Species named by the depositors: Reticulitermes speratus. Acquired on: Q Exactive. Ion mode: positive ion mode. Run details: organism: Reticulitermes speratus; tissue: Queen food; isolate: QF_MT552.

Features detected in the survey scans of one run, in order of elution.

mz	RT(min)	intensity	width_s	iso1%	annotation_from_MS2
336.3260	14.19	3.6e6	10	22
573.9004	14.32	4.5e6	9	-
555.8538	14.32	1.9e6	16	-
545.8692	14.32	1.3e6	20	-
527.8591	14.32	1.0e6	7	-
261.0658	14.32	6.4e5	241	-
378.9779	14.32	4.0e5	9	-
243.0193	14.32	3.4e5	22	-
359.9469	14.32	3.3e5	7	-
573.9004	14.46	2.3e6	13	-
527.8591	14.46	7.1e5	9	-
360.9905	14.46	6.2e5	11	13
522.3558	14.53	6.4e5	13	35	LPC 18:1, C26H52NO7P [M+H]+
375.3105	14.56	5.3e5	12	19	C21H43O5+
352.3210	14.63	3.4e6	12	25	C22H42NO2+
492.3241	14.80	1.2e6	8	28
475.2972	14.80	3.6e5	8	30
573.9005	14.87	1.0e7	8	-
555.8538	14.87	5.0e6	12	-
527.8592	14.87	2.5e6	10	-
379.0137	14.87	1.3e6	8	15
467.8024	14.87	6.5e5	8	-
378.9778	14.87	5.6e5	10	-
359.9468	14.87	5.4e5	8	-
350.9823	14.87	5.1e5	8	-
468.8454	14.87	4.6e5	17	-
317.9355	14.87	3.8e5	8	-
393.0656	14.87	3.0e5	8	-
360.9905	15.01	6.4e5	11	-
480.3084	15.01	3.6e5	11	28	LPE 18:1, C23H46NO7P [M+H]+
352.3208	15.05	3.0e5	10	30
375.3105	15.21	4.2e5	10	-	C21H43O5+
360.9905	15.47	6.6e5	20	14
328.9151	15.65	3.2e5	8	-
573.9005	16.34	5.1e5	12	-
422.3477	16.40	4.7e5	10	25
354.3364	16.54	3.5e5	10	-	C22H44NO2+
275.1179	16.54	2.9e5	271	-
654.3323	16.60	2.7e6	10	34
637.3049	16.60	4.6e5	10	35
443.2694	16.71	5.0e5	10	23
674.4630	16.84	5.5e5	9	44
354.3365	16.84	4.4e5	11	31	C22H44NO2+
360.9905	17.08	5.6e5	11	12
573.9004	17.22	3.1e6	12	-
555.8539	17.22	1.2e6	14	-
422.3477	17.32	1.1e7	12	25
387.3106	17.32	4.1e6	12	21
427.3030	17.32	2.5e6	12	24
313.2735	17.32	9.1e5	12	18
443.2771	17.32	7.2e5	12	23
405.3212	17.35	2.5e6	10	23
354.3366	17.38	1.6e6	10	21	C22H44NO2+
336.3261	17.38	4.0e5	10	27
573.9005	17.48	2.5e6	11	-
527.8593	17.48	4.7e5	11	-
554.1762	17.61	9.5e5	10	46
714.4733	17.75	1.9e6	11	42
431.2090	17.75	1.5e6	9	23
354.3366	17.75	1.2e6	9	22	C22H44NO2+
425.2224	17.75	1.1e6	15	27
745.5143	17.75	6.0e5	11	40
573.9004	17.75	5.5e5	13	-
313.2735	17.75	5.0e5	11	19
336.3261	17.75	4.3e5	9	26	C22H42NO+
430.2005	17.75	4.0e5	15	-
490.2590	17.75	4.0e5	15	32
472.2354	17.75	3.0e5	9	25
415.2367	17.78	7.8e5	15	20
331.2842	17.78	6.7e5	11	22
444.2533	17.78	6.4e5	15	30
461.3055	17.78	6.3e5	15	33
399.2592	17.78	4.4e5	15	33
685.5197	17.78	4.1e5	11	48
348.3107	17.78	3.0e5	11	-
282.2792	17.98	1.8e6	12	20
360.9905	18.02	4.7e5	8	11
469.2852	18.20	3.3e5	8	-
415.2366	18.27	5.4e5	10	-
461.3053	18.27	4.8e5	10	-
431.2089	18.31	7.2e5	12	22
472.2355	18.31	4.6e5	10	43
688.5219	18.38	2.0e6	8	77
523.3830	18.38	1.3e6	6	65
714.9774	18.38	4.8e5	14	67
515.3965	18.41	2.3e6	14	58
348.3108	18.44	4.6e7	12	21
331.2843	18.44	4.0e7	12	21
313.2736	18.44	1.7e7	12	22
714.4733	18.44	5.1e6	20	43
680.5353	18.44	4.5e6	14	82
672.5466	18.44	8.5e5	12	78
239.2369	18.44	6.7e5	12	19
317.3049	18.44	6.5e5	12	19
299.2947	18.44	5.7e5	12	24	C19H39O2+
507.4078	18.44	5.3e5	12	73
257.2474	18.44	5.2e5	10	19
686.5732	18.44	5.1e5	14	34
472.2128	18.44	2.9e5	22	-
474.2360	18.47	6.0e5	22	-
